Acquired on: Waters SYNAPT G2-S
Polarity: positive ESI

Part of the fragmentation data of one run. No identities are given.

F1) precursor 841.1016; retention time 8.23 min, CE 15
peakList = {155.0810: 71, 325.1937: 39, 417.2157: 51, 648.0013: 100, 699.3483: 35, 708.8787: 33, 767.3784: 43, 785.5169: 41, 789.3287: 34, 792.4270: 50, 792.9130: 37, 807.6392: 34, 826.6407: 50, 832.4008: 35, 833.2447: 32, 834.5695: 36, 834.5945: 32, 837.5451: 39}

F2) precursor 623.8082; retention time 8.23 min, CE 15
peakList = {129.1022: 100, 130.0857: 47, 199.1112: 58, 327.0561: 57, 380.0173: 46, 514.2652: 52, 516.9423: 55, 521.8985: 87, 540.2801: 66, 568.7538: 44, 570.3242: 53, 572.9669: 50, 590.9036: 41, 602.0152: 44, 608.8217: 56, 616.6602: 60, 620.6040: 56, 621.8973: 78}

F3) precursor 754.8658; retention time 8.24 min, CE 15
peakList = {167.0840: 60, 169.1349: 96, 189.0907: 67, 208.1100: 85, 215.1386: 81, 245.0793: 82, 569.3070: 98, 641.3323: 70, 663.5761: 62, 680.6494: 65, 691.2502: 64, 706.9637: 62, 719.1108: 69, 729.9729: 61, 747.7883: 64, 751.9012: 71, 752.1550: 100, 753.3598: 69}

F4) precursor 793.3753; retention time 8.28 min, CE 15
peakList = {129.1021: 77, 492.4737: 42, 732.3661: 53, 736.7104: 58, 737.3488: 44, 740.3132: 54, 744.3753: 45, 752.3167: 62, 767.8977: 100, 773.3656: 60, 774.8156: 42, 780.3832: 40, 781.8763: 64, 786.2888: 40, 788.9940: 66, 791.0145: 40, 791.7504: 43, 793.3783: 90}

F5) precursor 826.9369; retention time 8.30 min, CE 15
peakList = {641.2329: 63, 650.1217: 71, 694.3184: 80, 712.0302: 73, 718.6017: 69, 746.1582: 75, 755.3986: 74, 762.1992: 77, 793.1105: 100, 793.3422: 63, 798.3665: 63, 799.1011: 62, 807.9220: 84, 811.7470: 69, 818.7627: 87, 822.2544: 64, 823.2576: 62, 826.9473: 77}

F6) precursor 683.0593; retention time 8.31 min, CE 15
peakList = {120.0833: 43, 129.1013: 85, 129.1049: 88, 147.0765: 44, 203.0684: 48, 208.1499: 45, 226.1178: 50, 369.6864: 51, 551.3027: 45, 590.7999: 47, 619.9653: 62, 642.5170: 56, 648.0170: 47, 658.8096: 66, 661.5717: 85, 664.3523: 100, 667.5506: 53, 669.9495: 54}

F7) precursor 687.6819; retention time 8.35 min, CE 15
peakList = {129.1020: 60, 183.1119: 27, 343.1138: 26, 441.0538: 23, 539.9712: 26, 568.7359: 26, 574.2700: 23, 610.5544: 31, 632.4924: 23, 633.0673: 44, 638.9879: 26, 644.3025: 25, 663.9273: 31, 665.5447: 29, 682.2940: 27, 682.3523: 36, 685.3315: 26, 687.6855: 100}

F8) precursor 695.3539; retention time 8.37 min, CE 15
peakList = {155.0802: 46, 185.0886: 44, 240.1335: 42, 429.2089: 45, 462.9067: 51, 601.3099: 45, 606.3505: 41, 609.2882: 44, 614.0753: 42, 628.7442: 54, 635.3040: 55, 655.9377: 51, 656.1423: 41, 662.0070: 48, 676.8340: 43, 684.5033: 100, 686.3334: 42, 695.3601: 78}

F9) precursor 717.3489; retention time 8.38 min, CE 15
peakList = {129.1018: 100, 199.1472: 56, 226.1150: 66, 609.7971: 89, 617.0692: 57, 639.5237: 62, 642.7971: 59, 646.9816: 60, 657.9434: 69, 665.0203: 94, 675.8398: 58, 683.4083: 53, 689.2810: 80, 702.7090: 70, 702.8716: 72, 713.3566: 57, 715.0421: 67, 715.8229: 82}

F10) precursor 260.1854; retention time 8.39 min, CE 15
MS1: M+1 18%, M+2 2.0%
peakList = {103.9545: 28, 108.9249: 45, 115.0573: 38, 123.0404: 28, 130.9252: 71, 133.9127: 36, 134.0796: 70, 136.9335: 28, 140.9219: 29, 144.0182: 26, 151.1599: 39, 152.9052: 32, 159.0771: 29, 201.8902: 100, 209.8710: 48, 213.1012: 38, 220.8767: 35, 241.0952: 38}

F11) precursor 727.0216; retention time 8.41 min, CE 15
peakList = {110.0722: 75, 114.0545: 100, 231.0617: 69, 415.1473: 88, 472.1609: 90, 485.2644: 99, 522.9522: 78, 580.7408: 95, 592.2897: 74, 611.3072: 69, 612.6513: 100, 621.3441: 73, 663.7382: 83, 672.6008: 82, 686.5732: 78, 691.6852: 75, 696.1086: 72, 718.8430: 75}

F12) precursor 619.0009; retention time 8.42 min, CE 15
peakList = {102.0552: 42, 129.1091: 48, 139.0870: 34, 156.0837: 38, 320.1192: 39, 337.1618: 33, 403.1927: 37, 467.2542: 33, 487.1526: 38, 537.0787: 38, 551.6085: 44, 568.6434: 35, 571.9736: 54, 581.6532: 54, 592.2108: 41, 599.7913: 41, 606.3625: 46, 618.9950: 100}

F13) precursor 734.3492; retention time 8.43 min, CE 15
peakList = {129.1005: 15, 280.1430: 16, 612.0083: 17, 620.0347: 19, 658.6555: 15, 659.9449: 17, 678.5756: 19, 685.0046: 18, 688.1568: 15, 688.4190: 16, 688.8594: 15, 689.3278: 15, 704.1237: 23, 725.3151: 16, 727.7779: 21, 730.5325: 26, 734.3433: 100, 734.3566: 63}

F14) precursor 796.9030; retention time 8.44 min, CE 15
peakList = {129.1012: 11, 167.0826: 9, 226.1183: 8, 505.2828: 13, 530.2883: 8, 632.0186: 8, 646.9934: 10, 690.6830: 8, 703.9723: 8, 763.5849: 9, 767.1148: 10, 771.0523: 8, 781.0700: 10, 781.4022: 13, 785.2314: 9, 786.3792: 11, 792.5742: 10, 796.8987: 100}

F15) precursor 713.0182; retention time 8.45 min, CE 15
peakList = {115.0890: 100, 120.0795: 54, 129.1008: 69, 129.1057: 57, 490.5300: 62, 506.7437: 71, 546.6354: 86, 558.2699: 62, 595.7736: 77, 651.9771: 61, 651.9923: 79, 657.5356: 84, 684.4468: 64, 698.8273: 64, 700.7109: 71, 704.5878: 58, 708.3308: 61, 710.3270: 86}

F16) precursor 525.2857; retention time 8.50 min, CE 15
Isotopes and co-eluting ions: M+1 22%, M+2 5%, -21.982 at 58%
peakList = {525.2861: 100}

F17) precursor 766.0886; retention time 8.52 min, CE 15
peakList = {120.0817: 35, 129.1032: 59, 496.1370: 32, 592.8912: 35, 614.7220: 54, 649.7283: 33, 698.8389: 38, 700.0985: 40, 707.9929: 36, 738.3484: 45, 743.8848: 54, 745.0486: 36, 752.3575: 45, 753.3550: 34, 757.8497: 51, 760.8867: 35, 762.3441: 73, 766.0952: 100}

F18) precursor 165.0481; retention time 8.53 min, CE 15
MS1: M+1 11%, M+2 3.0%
peakList = {106.0642: 12, 123.0982: 18, 131.0619: 35, 132.0477: 13, 132.0660: 31, 132.0695: 9, 133.0721: 11, 133.0772: 17, 140.0464: 12, 140.9814: 26, 150.0228: 10, 152.0610: 20, 165.0509: 100}

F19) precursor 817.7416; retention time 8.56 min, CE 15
peakList = {199.1084: 27, 258.1101: 21, 638.2689: 27, 690.3265: 21, 726.7111: 20, 751.3784: 19, 756.3592: 43, 756.3816: 100, 756.7025: 37, 756.7189: 30, 757.0507: 20, 769.4869: 25, 775.7349: 20, 780.4091: 30, 788.4182: 20, 808.3841: 20, 808.6988: 21, 813.3526: 27}

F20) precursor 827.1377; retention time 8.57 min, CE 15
peakList = {138.0562: 38, 187.1043: 63, 234.1249: 38, 774.2164: 54, 777.7081: 41, 784.2076: 55, 790.5497: 71, 793.7894: 53, 795.1744: 48, 796.3774: 39, 802.7208: 58, 804.5367: 42, 817.6690: 52, 820.9146: 42, 821.3839: 43, 823.3379: 77, 824.8315: 42, 825.3920: 100}

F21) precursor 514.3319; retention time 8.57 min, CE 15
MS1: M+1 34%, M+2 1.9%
peakList = {107.0475: 35, 110.0715: 46, 112.0877: 26, 114.0567: 27, 116.0696: 28, 120.0810: 28, 129.1043: 28, 136.0736: 32, 227.0661: 25, 326.0544: 29, 330.1939: 26, 399.0838: 27, 443.1333: 36, 450.4879: 26, 455.2588: 36, 501.1517: 29, 501.7929: 35, 514.3295: 100}

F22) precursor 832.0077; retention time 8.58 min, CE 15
peakList = {112.0889: 51, 201.0890: 58, 659.8770: 48, 786.3038: 55, 799.5933: 54, 803.3625: 48, 806.4153: 48, 814.3514: 55, 816.7488: 71, 823.5953: 52, 827.0558: 91, 827.9091: 59, 828.3864: 53, 829.5600: 84, 829.9813: 51, 830.0500: 100, 830.3275: 82, 830.3704: 66}

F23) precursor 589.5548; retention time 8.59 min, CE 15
peakList = {102.0553: 44, 110.0711: 94, 120.0806: 68, 129.1047: 100, 136.0731: 60, 200.1396: 76, 208.1110: 72, 307.1413: 53, 411.2148: 44, 417.6779: 48, 444.5370: 45, 467.2713: 57, 483.7267: 79, 512.1761: 44, 565.1487: 43, 570.2585: 47, 583.8045: 55, 584.8453: 45}

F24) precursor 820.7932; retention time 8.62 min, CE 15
peakList = {185.0922: 80, 228.1345: 67, 240.1378: 50, 274.2921: 48, 668.3497: 46, 704.6109: 48, 737.9423: 60, 765.4236: 57, 786.3870: 70, 786.7487: 50, 789.1892: 57, 794.8064: 73, 797.9831: 54, 801.9818: 84, 802.6356: 65, 816.9111: 57, 817.0240: 47, 817.6951: 100}

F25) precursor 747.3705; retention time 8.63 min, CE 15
peakList = {110.0735: 52, 129.1019: 72, 173.0521: 54, 341.1823: 57, 612.9862: 80, 626.2687: 58, 652.3319: 53, 677.3389: 83, 678.9973: 53, 712.5740: 65, 728.9739: 78, 729.3353: 54, 730.1125: 68, 737.3310: 52, 737.7572: 100, 741.3395: 56, 742.2352: 60, 747.3685: 84}

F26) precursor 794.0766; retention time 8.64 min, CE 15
peakList = {102.0553: 49, 129.1019: 75, 185.0959: 70, 552.7525: 54, 558.9399: 73, 586.9921: 60, 637.9081: 57, 702.3437: 64, 730.5068: 66, 756.0172: 49, 768.7017: 50, 776.5077: 51, 778.9207: 53, 779.0030: 58, 779.3549: 85, 783.0775: 49, 791.6631: 100, 794.0705: 88}

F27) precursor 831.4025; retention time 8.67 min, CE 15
peakList = {129.1021: 62, 141.1030: 67, 332.6549: 61, 564.4353: 54, 577.7446: 54, 653.3333: 58, 683.3378: 67, 697.1241: 76, 727.4036: 55, 729.0837: 69, 784.3578: 88, 787.7602: 58, 796.3865: 69, 811.8680: 71, 812.3077: 59, 817.5924: 100, 818.9363: 59, 831.3974: 81}

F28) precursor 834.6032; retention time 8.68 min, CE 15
peakList = {129.1041: 100, 389.3245: 59, 561.2789: 99, 676.2619: 58, 709.3441: 65, 721.2590: 59, 742.6005: 77, 758.0428: 96, 764.1744: 96, 770.0537: 57, 785.0638: 64, 789.0532: 61, 801.9347: 64, 808.0662: 69, 810.2930: 62, 827.9224: 65, 832.8135: 92, 833.0878: 64}

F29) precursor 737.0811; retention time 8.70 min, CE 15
peakList = {129.1014: 26, 198.1219: 12, 199.1109: 8, 226.1178: 11, 613.6863: 6, 657.0538: 6, 680.3107: 7, 685.9004: 7, 694.8830: 8, 694.9048: 29, 695.3956: 23, 695.4165: 10, 695.9019: 14, 698.2671: 7, 699.3947: 9, 704.5890: 6, 733.5403: 9, 737.0841: 100}

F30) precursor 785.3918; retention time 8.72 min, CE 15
peakList = {147.0769: 7, 158.0385: 16, 186.0329: 100, 187.0366: 6, 218.1117: 5, 285.0998: 27, 370.1903: 15, 398.1859: 6, 455.1998: 24, 455.2098: 34, 456.2071: 10, 540.2961: 5, 568.2856: 21, 568.2944: 8, 569.2939: 7, 639.3252: 16, 749.0340: 6, 785.3897: 69}

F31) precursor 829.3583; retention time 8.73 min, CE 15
peakList = {130.0486: 4, 599.3239: 5, 633.3088: 4, 634.2780: 4, 696.2631: 4, 725.3312: 5, 734.3546: 4, 770.3801: 7, 773.8510: 3, 795.3641: 13, 795.3835: 4, 806.2234: 6, 808.9469: 4, 809.7968: 5, 814.8765: 4, 819.1276: 4, 822.8831: 4, 829.3533: 100}

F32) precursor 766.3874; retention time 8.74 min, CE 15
peakList = {110.0708: 13, 328.9019: 19, 741.7176: 16, 741.9489: 12, 751.7067: 30, 751.7227: 46, 752.0406: 27, 752.0574: 94, 752.3798: 100, 752.7172: 52, 753.7116: 13, 756.3729: 17, 756.7102: 17, 758.3708: 15, 758.5089: 26, 760.4045: 13, 764.5903: 12, 766.3821: 47}

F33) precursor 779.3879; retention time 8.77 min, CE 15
peakList = {129.1018: 4, 423.2164: 4, 490.2940: 8, 619.3398: 26, 620.3401: 6, 620.3530: 4, 647.3309: 8, 665.3419: 5, 665.3572: 6, 666.3495: 5, 676.8575: 5, 690.3729: 10, 691.3824: 5, 757.0456: 4, 762.3476: 10, 762.3646: 18, 763.3571: 5, 779.3858: 100}

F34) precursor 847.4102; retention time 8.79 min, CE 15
peakList = {120.0805: 56, 638.6598: 56, 757.3710: 63, 775.3588: 56, 776.6542: 66, 777.0075: 52, 797.9594: 54, 802.3843: 69, 815.0945: 53, 817.7252: 67, 819.4666: 64, 829.2167: 57, 834.9539: 100, 836.9218: 56, 837.4228: 52, 843.3045: 72, 847.3990: 59, 847.4170: 98}

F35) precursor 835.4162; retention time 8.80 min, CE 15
peakList = {129.1023: 28, 638.2905: 20, 710.5269: 22, 752.7208: 22, 758.3496: 19, 774.3271: 20, 777.3660: 19, 779.3546: 27, 787.2454: 20, 796.7836: 22, 797.3248: 24, 798.0731: 19, 804.2925: 24, 805.8611: 20, 807.3165: 21, 822.4111: 27, 831.4067: 19, 835.4250: 100}

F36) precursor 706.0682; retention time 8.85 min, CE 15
peakList = {110.0723: 27, 129.1039: 79, 141.1035: 28, 159.1124: 26, 169.0962: 82, 199.1060: 28, 282.1806: 26, 302.1335: 100, 314.3135: 46, 385.7313: 43, 525.9824: 33, 595.3576: 26, 604.8613: 28, 617.3646: 28, 659.2148: 35, 681.3649: 26, 685.2589: 25, 703.6832: 38}

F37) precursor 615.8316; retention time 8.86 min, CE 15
peakList = {102.0394: 43, 129.1021: 100, 130.0530: 46, 137.1106: 67, 241.0800: 59, 336.8577: 58, 371.7866: 38, 378.7059: 40, 407.1475: 38, 431.1889: 49, 524.2667: 39, 537.9222: 52, 552.5511: 47, 557.2616: 47, 562.6614: 42, 568.5554: 48, 603.8350: 47, 607.0725: 75}

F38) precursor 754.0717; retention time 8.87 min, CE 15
peakList = {129.1023: 42, 372.6594: 43, 476.2431: 51, 561.3098: 43, 614.2930: 52, 658.5793: 48, 665.2856: 44, 676.3351: 50, 695.9426: 40, 696.5692: 45, 719.6664: 44, 725.3392: 46, 735.1996: 49, 735.8872: 42, 736.0170: 44, 738.3505: 41, 748.1115: 100, 754.0742: 52}

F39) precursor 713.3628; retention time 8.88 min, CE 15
peakList = {110.0723: 32, 120.0806: 37, 129.1027: 44, 155.0815: 35, 183.1522: 30, 185.0944: 37, 199.1089: 41, 361.8580: 41, 399.7135: 32, 571.3009: 33, 580.3402: 49, 634.3121: 35, 651.9995: 39, 659.4581: 47, 671.5563: 41, 702.9152: 34, 707.7954: 35, 713.3692: 100}

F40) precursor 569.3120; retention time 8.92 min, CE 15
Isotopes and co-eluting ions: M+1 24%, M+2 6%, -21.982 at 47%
peakList = {569.3120: 100}

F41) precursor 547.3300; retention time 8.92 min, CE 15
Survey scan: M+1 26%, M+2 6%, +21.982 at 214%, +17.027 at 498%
peakList = {129.1026: 54, 133.0854: 100, 163.1120: 19, 177.1120: 23, 197.1299: 26, 221.0652: 32, 226.1192: 16, 239.1449: 21, 450.8268: 19, 461.2623: 17, 472.7214: 21, 480.2440: 17, 507.3191: 18, 512.6810: 23, 519.4985: 18, 539.2603: 21, 543.6735: 27, 543.7953: 17}

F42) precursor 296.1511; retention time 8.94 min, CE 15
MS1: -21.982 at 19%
peakList = {120.0475: 37, 128.1071: 35, 134.0646: 34, 136.9739: 99, 137.0729: 44, 149.0675: 37, 162.9994: 52, 181.0525: 100, 189.8677: 79, 196.1006: 33, 196.8247: 44, 203.0006: 34, 205.0429: 41, 218.8202: 45, 236.8796: 45, 239.8751: 33, 244.1360: 37, 280.2325: 42}

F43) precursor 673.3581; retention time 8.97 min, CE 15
peakList = {110.0723: 48, 129.1023: 100, 153.1036: 50, 181.0967: 55, 195.1133: 49, 254.1504: 82, 258.7515: 79, 259.9153: 53, 375.1613: 52, 400.2555: 56, 561.7886: 61, 568.2754: 74, 568.2904: 55, 568.7949: 59, 584.8342: 50, 629.2471: 51, 633.3206: 59, 634.3645: 79}

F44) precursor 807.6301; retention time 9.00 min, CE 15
peakList = {347.6879: 28, 461.0843: 45, 634.3676: 29, 656.3358: 35, 709.4078: 33, 757.0638: 38, 757.3875: 30, 760.0377: 27, 777.3248: 59, 784.0236: 100, 786.0014: 27, 792.2207: 32, 800.6027: 33, 803.3631: 27, 804.4200: 35, 804.6221: 37, 804.8119: 35, 807.6310: 45}

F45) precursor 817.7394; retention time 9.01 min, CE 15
peakList = {136.0750: 61, 466.0384: 61, 486.2296: 61, 645.3558: 70, 666.3092: 61, 666.6416: 80, 669.3390: 63, 700.1536: 100, 730.3458: 74, 734.3130: 64, 744.9058: 64, 784.4089: 60, 793.1649: 67, 794.3341: 86, 801.7653: 63, 810.1046: 61, 811.3181: 66, 817.7457: 59}

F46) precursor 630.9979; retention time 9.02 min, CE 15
peakList = {110.0732: 63, 167.0826: 68, 171.0746: 62, 197.1590: 82, 320.1806: 52, 325.1845: 57, 332.1968: 66, 355.1642: 100, 401.6724: 55, 424.1685: 79, 436.4402: 54, 468.7595: 55, 504.9674: 54, 528.2206: 61, 559.9766: 50, 584.8366: 54, 609.7807: 62, 625.6964: 62}

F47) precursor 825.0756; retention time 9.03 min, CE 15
peakList = {110.0702: 93, 226.1177: 61, 486.6538: 72, 678.4919: 59, 695.3925: 62, 749.6993: 73, 777.1237: 62, 788.4030: 55, 798.2791: 58, 801.4661: 65, 806.7325: 64, 811.0369: 71, 812.5692: 82, 812.6882: 59, 819.4078: 59, 820.1493: 100, 821.3945: 90, 823.1642: 62}

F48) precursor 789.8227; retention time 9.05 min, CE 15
peakList = {720.8868: 45, 742.3463: 39, 748.3173: 38, 763.7047: 39, 774.1993: 45, 780.5511: 42, 781.6323: 38, 781.7203: 57, 782.0679: 43, 783.7359: 49, 784.6641: 71, 785.1686: 42, 786.4030: 42, 786.4365: 36, 786.8105: 54, 787.2261: 72, 788.0545: 39, 789.8234: 100}

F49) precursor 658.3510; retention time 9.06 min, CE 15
peakList = {129.1026: 100, 195.1104: 52, 381.2092: 49, 472.2062: 62, 475.9067: 66, 482.8002: 64, 496.7876: 84, 511.0151: 70, 523.1810: 58, 560.5854: 54, 584.9835: 66, 621.3150: 54, 638.3294: 50, 639.8122: 53, 643.5507: 53, 647.9121: 47, 651.3112: 51, 656.3139: 64}

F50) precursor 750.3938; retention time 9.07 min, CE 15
peakList = {129.1033: 97, 169.0963: 61, 213.1392: 67, 497.1969: 56, 565.7997: 68, 568.5400: 74, 635.0314: 63, 670.3372: 100, 676.3925: 85, 693.3669: 56, 694.8412: 70, 701.3148: 55, 706.0279: 59, 722.6920: 62, 723.3235: 59, 736.9586: 63, 741.3484: 74, 750.3899: 97}

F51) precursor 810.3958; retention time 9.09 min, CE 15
peakList = {130.0496: 63, 408.1026: 72, 455.9551: 87, 529.7569: 77, 666.2349: 85, 681.5238: 88, 690.8075: 66, 735.6649: 66, 768.6636: 99, 790.0343: 63, 797.4004: 78, 798.8598: 80, 800.7076: 72, 800.8103: 64, 803.3775: 82, 807.8549: 100, 808.5128: 90, 810.3934: 70}

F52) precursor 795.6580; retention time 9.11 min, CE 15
peakList = {110.0732: 26, 129.1025: 19, 465.5320: 17, 542.2323: 17, 642.7368: 20, 645.5798: 16, 737.3945: 24, 741.0512: 16, 748.4136: 18, 752.3759: 19, 754.8405: 18, 763.7181: 18, 782.4025: 24, 789.6310: 17, 790.7949: 18, 792.7139: 19, 795.6508: 100, 795.6693: 61}

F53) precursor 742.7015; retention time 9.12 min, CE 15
peakList = {183.1504: 52, 296.1071: 53, 489.7724: 53, 660.6708: 66, 679.1455: 60, 701.9371: 49, 716.2972: 52, 718.1147: 49, 723.9893: 56, 724.3441: 59, 724.6785: 100, 725.0002: 63, 726.6586: 96, 728.3394: 49, 729.9622: 58, 737.1061: 50, 738.6855: 50, 742.6935: 91}

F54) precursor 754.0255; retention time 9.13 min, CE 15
peakList = {212.1048: 42, 339.6842: 40, 458.5168: 66, 499.2719: 46, 555.2823: 41, 617.6849: 42, 637.8546: 44, 697.3374: 82, 707.1489: 48, 724.3508: 39, 724.4430: 52, 725.0126: 41, 738.8525: 40, 739.0786: 42, 751.3580: 46, 752.3121: 45, 752.3388: 54, 754.0219: 100}

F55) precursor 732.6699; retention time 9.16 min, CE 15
peakList = {120.0810: 74, 129.1035: 71, 173.1290: 80, 239.0325: 69, 511.7461: 68, 572.2664: 72, 613.6124: 82, 629.7680: 91, 648.3400: 75, 658.2784: 79, 679.3624: 71, 688.7306: 70, 689.0625: 83, 695.3084: 73, 700.3286: 83, 702.9897: 100, 717.3152: 67, 726.3896: 95}

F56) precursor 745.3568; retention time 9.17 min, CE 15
peakList = {110.0708: 65, 129.1023: 66, 432.2515: 49, 521.2824: 40, 572.2549: 44, 601.7260: 59, 661.3184: 53, 668.3375: 40, 681.2996: 39, 692.8438: 45, 705.5632: 45, 713.8011: 54, 719.3456: 100, 729.7889: 43, 733.4148: 57, 736.8748: 44, 738.6726: 92, 745.3530: 50}

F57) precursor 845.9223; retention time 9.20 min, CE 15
peakList = {129.1033: 21, 606.9948: 28, 737.6151: 19, 769.3477: 19, 795.0035: 18, 806.4033: 21, 820.4429: 18, 822.6020: 19, 824.8014: 23, 827.5905: 17, 831.8735: 20, 836.4123: 17, 837.6520: 18, 839.2369: 19, 841.3356: 21, 844.2722: 27, 845.9139: 48, 845.9282: 100}

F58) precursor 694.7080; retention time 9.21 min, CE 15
peakList = {102.0561: 12, 129.1018: 19, 136.0771: 11, 537.3779: 11, 569.2752: 10, 584.2472: 14, 588.6789: 10, 598.0020: 11, 601.5923: 10, 612.7988: 11, 621.3170: 12, 627.7983: 10, 668.6588: 23, 671.5208: 10, 678.2957: 10, 689.3667: 14, 689.7072: 10, 694.7112: 100}

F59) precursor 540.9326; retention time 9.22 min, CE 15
peakList = {120.0803: 71, 129.1047: 100, 141.1009: 52, 147.0742: 52, 169.1317: 57, 186.1235: 55, 265.0956: 55, 365.1838: 55, 449.8990: 56, 469.7494: 53, 472.5178: 75, 487.2277: 58, 498.2170: 56, 509.2307: 97, 513.2107: 87, 530.7668: 57, 538.2953: 60, 538.8123: 99}

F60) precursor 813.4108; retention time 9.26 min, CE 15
peakList = {183.1489: 29, 201.1188: 27, 700.7463: 24, 721.4037: 25, 750.9070: 26, 770.1404: 72, 770.3867: 32, 770.4023: 24, 770.6447: 41, 770.8873: 33, 770.9042: 21, 771.1456: 39, 775.2238: 22, 781.7338: 24, 800.6898: 24, 811.7485: 28, 811.7985: 28, 813.4185: 100}
